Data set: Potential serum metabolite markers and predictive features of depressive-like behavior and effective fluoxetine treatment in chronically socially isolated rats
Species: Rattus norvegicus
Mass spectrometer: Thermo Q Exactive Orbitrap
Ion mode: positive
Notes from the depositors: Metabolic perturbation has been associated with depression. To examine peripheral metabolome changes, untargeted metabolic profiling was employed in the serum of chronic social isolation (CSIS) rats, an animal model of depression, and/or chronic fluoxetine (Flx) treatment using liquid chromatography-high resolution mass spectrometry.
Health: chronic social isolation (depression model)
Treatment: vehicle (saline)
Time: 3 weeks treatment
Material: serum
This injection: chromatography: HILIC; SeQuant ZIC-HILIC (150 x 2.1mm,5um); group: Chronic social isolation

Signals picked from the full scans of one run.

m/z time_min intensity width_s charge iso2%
74.0964 27.94 8.5e5 31 - -
100.0793 27.94 4.4e4 24 - -
83.0577 28.00 7.7e5 61 - -
132.1018 28.00 7.4e5 24 - -
130.0861 28.00 3.9e5 231 - -
67.0417 28.00 2.4e5 85 - -
100.0721 28.00 5.2e4 34 - -
106.0524 28.00 4.7e4 109 - -
107.0603 28.00 4.1e4 68 - -
96.0572 28.00 3.4e4 64 - -
110.5216 28.00 3.2e4 57 - -
83.0528 28.05 1.1e5 44 - -
88.0392 28.11 5.9e5 14 - -
114.0549 28.11 3.5e4 115 - -
118.0861 28.17 9.3e5 20 - -
60.0446 28.22 1.0e6 31 - -
72.0808 28.22 1.8e5 120 - -
100.0790 28.22 4.4e4 78 - -
131.5334 28.22 3.4e4 112 - -
133.0633 28.22 2.9e4 129 - -
165.1119 28.22 2.0e4 37 - -
283.2626 28.28 2.4e4 75 - -
83.0466 28.34 5.5e4 24 - -
109.5214 28.34 2.6e4 92 - -
83.0436 28.34 2.0e4 24 - -
132.1017 28.39 7.4e5 85 - -
88.0392 28.39 5.5e5 24 - -
85.0605 28.39 5.7e4 130 - -
141.1020 28.39 4.0e4 17 - -
60.0446 28.45 1.4e6 31 - -
84.0806 28.45 7.1e5 54 - -
82.0480 28.45 2.8e5 20 - -
83.0481 28.45 4.6e4 58 - -
758.5666 28.45 4.6e4 98 - -
191.9619 28.45 3.4e4 41 - -
232.9883 28.45 2.7e4 109 - -
83.0675 28.56 1.3e5 34 - -
83.0516 28.56 9.9e4 24 - -
83.0440 28.56 3.6e4 61 - -
110.5215 28.56 3.1e4 14 - -
